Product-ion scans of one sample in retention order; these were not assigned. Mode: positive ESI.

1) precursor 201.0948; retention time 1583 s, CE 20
peak 101.0089 / 999 | peak 119.0175 / 976

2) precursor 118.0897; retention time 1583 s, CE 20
peak 118.0868 / 999

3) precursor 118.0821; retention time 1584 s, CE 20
peak 118.0865 / 999

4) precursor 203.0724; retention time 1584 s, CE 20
peak 101.0090 / 471 | peak 119.0196 / 999 | peak 137.0295 / 476

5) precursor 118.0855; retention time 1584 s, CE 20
peak 118.0863 / 999

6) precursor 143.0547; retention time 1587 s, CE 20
peak 83.0216 / 999

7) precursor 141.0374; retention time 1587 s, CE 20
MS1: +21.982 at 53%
peak 83.0215 / 999 | peak 119.0188 / 335

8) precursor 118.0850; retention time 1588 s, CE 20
peak 118.0859 / 999

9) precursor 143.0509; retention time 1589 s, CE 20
peak 83.0213 / 999

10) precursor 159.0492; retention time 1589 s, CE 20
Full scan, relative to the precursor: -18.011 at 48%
peak 98.9750 / 999

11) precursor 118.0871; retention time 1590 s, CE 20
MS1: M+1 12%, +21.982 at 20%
peak 118.0865 / 999

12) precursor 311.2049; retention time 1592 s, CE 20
peak 311.2012 / 999

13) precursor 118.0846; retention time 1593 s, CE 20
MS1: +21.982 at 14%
peak 118.0867 / 999

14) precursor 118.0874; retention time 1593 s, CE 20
peak 118.0867 / 999

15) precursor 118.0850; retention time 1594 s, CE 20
peak 118.0857 / 999

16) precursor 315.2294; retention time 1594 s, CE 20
peak 315.2330 / 999

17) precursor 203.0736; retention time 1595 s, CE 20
peak 101.0092 / 999 | peak 119.0193 / 902 | peak 137.0300 / 638

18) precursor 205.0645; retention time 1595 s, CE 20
peak 101.0086 / 999

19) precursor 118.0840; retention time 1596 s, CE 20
peak 118.0864 / 999

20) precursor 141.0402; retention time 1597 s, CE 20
peak 83.0211 / 999

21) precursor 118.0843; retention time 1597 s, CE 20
peak 118.0864 / 999

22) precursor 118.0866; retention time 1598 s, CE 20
peak 118.0866 / 999

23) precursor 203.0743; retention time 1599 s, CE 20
peak 101.0087 / 637 | peak 119.0191 / 999 | peak 137.0301 / 450

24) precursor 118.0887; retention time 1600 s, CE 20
peak 118.0871 / 999

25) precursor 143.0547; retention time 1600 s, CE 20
peak 83.0216 / 999

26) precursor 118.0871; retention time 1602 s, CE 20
peak 118.0858 / 999

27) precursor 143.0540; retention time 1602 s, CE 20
peak 83.0217 / 999

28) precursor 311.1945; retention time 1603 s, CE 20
peak 311.1999 / 999

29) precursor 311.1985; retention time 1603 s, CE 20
peak 311.2023 / 999

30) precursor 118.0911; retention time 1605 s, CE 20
peak 118.0866 / 999

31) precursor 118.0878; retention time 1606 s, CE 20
peak 118.0869 / 999

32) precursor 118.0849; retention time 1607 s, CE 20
peak 118.0867 / 999

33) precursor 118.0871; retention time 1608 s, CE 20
peak 118.0865 / 999

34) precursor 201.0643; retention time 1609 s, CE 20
peak 101.0085 / 999 | peak 119.0189 / 974 | peak 159.0497 / 519

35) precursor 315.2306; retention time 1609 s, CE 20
peak 315.2312 / 999

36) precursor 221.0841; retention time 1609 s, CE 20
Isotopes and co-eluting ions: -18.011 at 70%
peak 98.9753 / 999

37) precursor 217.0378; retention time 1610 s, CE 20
peak 98.9752 / 999

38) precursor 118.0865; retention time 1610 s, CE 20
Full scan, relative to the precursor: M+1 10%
peak 118.0855 / 999

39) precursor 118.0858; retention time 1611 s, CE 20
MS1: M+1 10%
peak 118.0858 / 999

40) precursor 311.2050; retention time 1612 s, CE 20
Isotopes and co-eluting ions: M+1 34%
peak 311.1991 / 999

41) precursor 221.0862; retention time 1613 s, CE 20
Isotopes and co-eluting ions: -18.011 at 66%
peak 98.9753 / 999

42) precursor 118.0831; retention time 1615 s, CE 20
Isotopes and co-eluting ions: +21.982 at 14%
peak 118.0866 / 999

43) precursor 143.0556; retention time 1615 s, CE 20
peak 83.0210 / 999

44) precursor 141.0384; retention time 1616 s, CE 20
peak 83.0215 / 999

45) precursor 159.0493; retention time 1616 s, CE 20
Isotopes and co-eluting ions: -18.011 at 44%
peak 98.9757 / 999

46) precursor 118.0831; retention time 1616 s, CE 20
peak 118.0861 / 999

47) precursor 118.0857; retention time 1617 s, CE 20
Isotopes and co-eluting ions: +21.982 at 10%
peak 118.0862 / 999

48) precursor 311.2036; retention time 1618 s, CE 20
peak 223.1128 / 667 | peak 311.2000 / 999

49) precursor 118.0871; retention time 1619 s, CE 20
peak 118.0859 / 999

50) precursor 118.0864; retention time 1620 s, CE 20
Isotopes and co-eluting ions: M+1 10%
peak 118.0866 / 999

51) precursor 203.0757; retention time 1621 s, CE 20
peak 101.0082 / 999 | peak 119.0194 / 961 | peak 137.0296 / 434

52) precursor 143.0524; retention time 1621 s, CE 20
peak 83.0213 / 999

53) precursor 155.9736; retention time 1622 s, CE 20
peak 98.9746 / 999

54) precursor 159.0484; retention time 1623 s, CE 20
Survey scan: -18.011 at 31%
peak 98.9764 / 999

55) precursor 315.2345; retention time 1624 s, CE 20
peak 315.2331 / 999

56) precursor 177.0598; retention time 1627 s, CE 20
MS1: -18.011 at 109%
peak 118.0868 / 999

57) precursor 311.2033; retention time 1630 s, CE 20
peak 311.2012 / 999

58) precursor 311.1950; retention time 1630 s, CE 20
peak 311.1978 / 999

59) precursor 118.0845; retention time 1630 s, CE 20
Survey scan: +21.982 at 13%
peak 118.0868 / 999

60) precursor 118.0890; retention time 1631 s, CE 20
peak 118.0869 / 999

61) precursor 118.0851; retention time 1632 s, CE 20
peak 118.0866 / 999

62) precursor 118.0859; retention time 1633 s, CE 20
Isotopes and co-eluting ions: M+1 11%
peak 118.0867 / 999

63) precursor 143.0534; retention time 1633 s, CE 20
peak 83.0215 / 999

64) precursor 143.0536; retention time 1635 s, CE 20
peak 83.0213 / 999

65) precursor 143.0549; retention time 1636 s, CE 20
peak 83.0222 / 999

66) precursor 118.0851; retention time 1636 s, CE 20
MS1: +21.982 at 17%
peak 118.0857 / 999

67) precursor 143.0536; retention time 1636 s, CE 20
peak 83.0216 / 999

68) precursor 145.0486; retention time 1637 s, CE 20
peak 83.0211 / 999

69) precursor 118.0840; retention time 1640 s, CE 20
peak 118.0865 / 999

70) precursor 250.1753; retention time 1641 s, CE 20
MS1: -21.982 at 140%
peak 250.1784 / 999

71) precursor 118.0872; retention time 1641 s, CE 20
peak 118.0863 / 999

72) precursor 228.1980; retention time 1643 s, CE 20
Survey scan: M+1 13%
peak 67.0545 / 367 | peak 69.0700 / 215 | peak 81.0706 / 415 | peak 83.0853 / 211 | peak 95.0857 / 999 | peak 97.1013 / 258 | peak 109.1021 / 372

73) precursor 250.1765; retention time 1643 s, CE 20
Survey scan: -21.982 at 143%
peak 250.1788 / 999

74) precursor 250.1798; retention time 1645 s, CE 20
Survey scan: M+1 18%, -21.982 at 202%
peak 250.1784 / 999

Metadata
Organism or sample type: Homo sapiens
Mass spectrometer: Bruker Impact II QqTOF
This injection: material: serum; clinical group: decompensated NAFLD-related cirrhosis; method: HILIC; SeQuant ZIC-pHILIC Column; Bruker Impact II QqTOF; chromatography: HILIC; SeQuant ZIC-pHILIC Column
Data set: Cirrhosis-related metabolomics study
